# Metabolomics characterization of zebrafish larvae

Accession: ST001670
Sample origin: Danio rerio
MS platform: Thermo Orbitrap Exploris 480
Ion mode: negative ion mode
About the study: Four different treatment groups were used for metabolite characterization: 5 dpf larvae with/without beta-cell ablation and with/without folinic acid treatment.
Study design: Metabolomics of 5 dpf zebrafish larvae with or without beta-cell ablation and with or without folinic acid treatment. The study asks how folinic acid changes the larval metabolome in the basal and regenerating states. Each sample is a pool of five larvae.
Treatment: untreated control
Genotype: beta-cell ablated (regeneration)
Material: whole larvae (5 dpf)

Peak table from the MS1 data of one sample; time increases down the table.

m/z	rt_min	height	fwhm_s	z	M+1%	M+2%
183.016	6.88	1.8e5	8	-	-	-
424.122	6.88	1.4e5	4	-	-	-
359.048	6.88	1.4e5	9	-	-	-
450.113	6.88	1.1e5	5	-	-	-
187.010	6.88	8.6e4	20	-	-	-
286.097	6.88	8.6e4	5	-	-	-
369.032	6.88	6.6e4	7	-	-	-
187.109	6.89	1.7e5	15	-	-	-
179.030	6.89	9.8e4	7	-	-	-
425.059	6.89	9.3e4	5	-	-	-
119.026	6.89	7.8e4	5	-	-	-
455.129	6.89	7.3e4	4	-	-	-
290.945	6.89	7.2e4	5	-	-	-
522.248	6.89	7.0e4	6	-	-	-
146.035	6.89	5.9e4	28	-	-	-
76.040	6.90	3.8e5	3	-	-	-
105.019	6.90	1.3e5	32	-	-	-
311.043	6.90	8.0e4	3	-	-	-
295.050	6.90	7.9e4	5	-	-	-
210.089	6.91	2.6e5	7	-	-	-
289.061	6.91	1.3e5	5	-	-	-
313.060	6.91	8.5e4	5	-	-	-
117.019	6.92	6.0e5	6	1	8	28
473.261	6.92	1.3e5	5	-	-	-
123.037	6.92	1.1e5	6	-	-	-
164.058	6.93	6.6e5	7	-	-	-
333.117	6.93	3.5e5	5	-	-	-
386.083	6.93	2.0e5	5	-	-	-
103.022	6.93	1.5e5	6	-	-	-
220.958	6.93	1.2e5	5	-	-	-
429.235	6.95	4.0e5	7	1	23	-
496.228	6.95	1.1e5	5	-	-	-
372.214	6.95	1.1e5	12	-	-	-
349.149	6.95	9.8e4	3	-	-	-
340.094	6.95	8.7e4	3	-	-	-
235.100	6.95	5.9e4	5	-	-	-
485.069	6.96	6.4e4	32	-	-	-
295.998	6.97	5.1e5	6	1	15	-
264.060	6.97	1.8e5	6	-	-	-
420.102	6.97	1.5e5	7	-	-	-
145.051	6.97	1.3e5	15	-	-	-
318.113	6.97	1.2e5	4	-	-	-
155.066	6.97	1.0e5	11	-	-	-
253.111	6.97	8.9e4	8	-	-	-
259.069	6.97	7.7e4	5	-	-	-
165.061	6.97	7.4e4	5	-	-	-
178.062	6.97	7.3e4	5	-	-	-
166.037	6.97	6.4e4	3	-	-	-
415.135	6.98	4.6e5	5	1	16	-
449.154	6.98	3.7e5	5	1	17	-
242.078	6.98	2.4e5	5	-	-	-
208.077	6.98	1.7e5	5	-	-	-
91.004	6.98	1.2e5	46	-	-	-
110.072	6.99	3.2e5	5	-	-	-
162.042	6.99	2.5e5	7	-	-	-
278.076	6.99	1.8e5	5	-	-	-
471.136	6.99	7.6e4	3	-	-	-
217.066	6.99	6.1e4	7	-	-	-
236.079	7.00	5.5e5	5	-	-	-
115.004	7.00	3.1e5	5	-	-	-
201.125	7.00	2.4e5	11	-	-	-
206.032	7.00	2.2e5	5	-	-	-
332.110	7.00	1.8e5	7	-	-	-
176.058	7.00	1.8e5	5	-	-	-
208.048	7.00	1.7e5	6	-	-	-
119.017	7.00	1.2e5	7	-	-	-
265.965	7.00	9.2e4	4	-	-	-
166.073	7.00	8.9e4	5	-	-	-
195.066	7.00	8.0e4	5	-	-	-
139.897	7.00	7.6e4	15	-	-	-
253.071	7.00	7.6e4	6	-	-	-
376.136	7.00	7.5e4	3	-	-	-
251.064	7.00	7.3e4	3	-	-	-
388.100	7.00	6.6e4	5	-	-	-
367.106	7.00	5.8e4	6	-	-	-
88.004	7.01	4.7e5	16	-	-	-
120.032	7.01	3.4e5	5	-	-	-
154.058	7.01	2.7e5	5	-	-	-
93.021	7.01	1.8e5	6	-	-	-
166.995	7.01	1.2e5	9	-	-	-
139.043	7.01	1.1e5	7	-	-	-
100.040	7.01	1.1e5	6	-	-	-
572.272	7.01	8.9e4	8	-	-	-
161.022	7.01	8.5e4	22	-	-	-
118.016	7.01	5.8e4	9	-	-	-
141.017	7.02	3.3e5	31	-	-	-
202.988	7.02	1.6e5	13	-	-	-
103.004	7.02	1.4e5	11	-	-	-
244.032	7.02	8.1e4	5	-	-	-
247.167	7.02	7.1e4	3	-	-	-
151.061	7.02	6.9e4	5	-	-	-
135.042	7.02	6.7e4	10	-	-	-
162.077	7.03	6.3e5	5	-	-	-
265.123	7.03	2.6e5	3	-	-	-
203.020	7.03	1.5e5	12	-	-	-
285.059	7.03	8.9e4	5	-	-	-
128.035	7.03	8.8e4	5	-	-	-
169.025	7.03	7.0e4	5	-	-	-
271.044	7.03	7.0e4	3	-	-	-
121.016	7.03	6.5e4	29	-	-	-
159.077	7.05	4.7e5	5	-	-	-
184.010	7.05	3.2e5	32	-	-	-
339.093	7.05	1.7e5	8	-	-	-
327.156	7.05	1.2e5	4	-	-	-
371.084	7.05	1.1e5	3	-	-	-
347.079	7.05	1.0e5	7	-	-	-
180.053	7.06	2.1e5	8	-	-	-
131.035	7.06	1.2e5	11	-	-	-
78.959	7.06	5.7e4	5	-	-	-
99.009	7.07	3.9e5	5	-	-	-
129.056	7.07	8.1e4	16	-	-	-
414.109	7.08	3.0e5	7	-	-	-
153.019	7.08	3.0e5	7	-	-	-
217.003	7.08	2.5e5	30	-	-	-
449.076	7.08	2.5e5	5	-	-	-
165.040	7.08	2.3e5	9	-	-	-
178.051	7.08	1.9e5	5	-	-	-
298.093	7.08	1.3e5	7	-	-	-
407.119	7.08	1.3e5	9	-	-	-
304.034	7.08	1.2e5	5	-	-	-
344.040	7.08	1.0e5	9	-	-	-
293.114	7.09	5.3e5	5	-	-	-
188.033	7.09	2.5e5	9	-	-	-
302.981	7.09	2.2e5	5	-	-	-
478.219	7.09	2.0e5	3	-	-	-
282.005	7.09	1.6e5	5	-	-	-
249.059	7.09	1.3e5	7	-	-	-
116.928	7.09	1.1e5	8	-	-	-
140.012	7.09	9.4e4	3	-	-	-
153.086	7.09	9.3e4	9	-	-	-
237.103	7.09	9.0e4	4	-	-	-
160.038	7.09	8.5e4	21	-	-	-
98.025	7.09	7.1e4	4	-	-	-
213.071	7.09	7.0e4	7	-	-	-
399.129	7.10	2.1e5	3	-	-	-
382.114	7.10	1.5e5	6	-	-	-
182.085	7.10	1.2e5	9	-	-	-
391.151	7.10	1.2e5	3	-	-	-
157.087	7.10	8.6e4	35	-	-	-
208.077	7.10	7.7e4	3	-	-	-
295.998	7.11	5.3e5	4	-	-	-
181.064	7.11	5.0e5	5	-	-	-
333.077	7.11	4.8e5	8	-	-	-
403.556	7.11	4.1e5	5	2	46	-
208.061	7.11	4.0e5	6	-	-	-
196.063	7.11	3.8e5	5	-	-	-
275.089	7.11	3.5e5	7	-	-	-
641.090	7.11	3.4e5	184	1	48	40
262.070	7.11	3.0e5	5	-	-	-
255.113	7.11	3.0e5	5	-	-	-
406.112	7.11	2.4e5	6	-	-	-
318.101	7.11	2.3e5	4	-	-	-
245.078	7.11	2.1e5	5	-	-	-
237.092	7.11	2.0e5	5	-	-	-
369.069	7.11	1.9e5	5	-	-	-
417.079	7.11	1.8e5	3	-	-	-
115.040	7.11	1.7e5	65	-	-	-
248.054	7.11	1.7e5	6	-	-	-
258.146	7.11	1.5e5	6	-	-	-
292.036	7.11	1.5e5	3	-	-	-
399.097	7.11	1.5e5	5	-	-	-
233.030	7.11	1.3e5	6	-	-	-
358.198	7.11	1.2e5	5	-	-	-
342.167	7.11	1.1e5	6	-	-	-
229.053	7.11	1.1e5	9	-	-	-
119.050	7.11	1.1e5	5	-	-	-
193.036	7.11	1.0e5	5	-	-	-
391.105	7.11	9.6e4	11	-	-	-
95.014	7.11	9.3e4	7	-	-	-
213.124	7.11	8.3e4	22	-	-	-
209.080	7.12	6.4e5	4	-	-	-
155.035	7.12	3.9e5	11	-	-	-
332.125	7.12	2.3e5	3	-	-	-
75.009	7.12	2.0e5	15	-	-	-
201.026	7.12	1.9e5	28	-	-	-
838.174	7.12	1.9e5	4	-	-	-
187.025	7.12	1.8e5	12	-	-	-
109.030	7.12	1.3e5	7	-	-	-
71.014	7.12	1.0e5	11	-	-	-
332.074	7.12	7.0e4	5	-	-	-
271.004	7.14	5.5e5	5	-	-	-
279.099	7.14	5.3e5	4	-	-	-
201.040	7.14	4.1e5	16	-	-	-
178.067	7.14	4.0e5	4	-	-	-
195.074	7.14	3.5e5	3	-	-	-
327.063	7.14	3.1e5	3	-	-	-
190.094	7.14	3.1e5	7	-	-	-
127.040	7.14	2.5e5	6	-	-	-
117.019	7.14	1.7e5	5	-	-	-
330.167	7.14	1.3e5	8	-	-	-
125.006	7.14	1.2e5	3	-	-	-
328.071	7.15	6.2e5	5	-	-	-
114.020	7.15	4.0e5	3	-	-	-
79.957	7.15	1.0e5	5	-	-	-
151.040	7.15	7.3e4	16	-	-	-
251.018	7.16	2.7e5	4	-	-	-
299.056	7.17	5.3e5	4	-	-	-
231.062	7.17	5.1e5	5	-	-	-
88.040	7.17	5.0e5	5	-	-	-
360.130	7.17	4.1e5	5	-	-	-
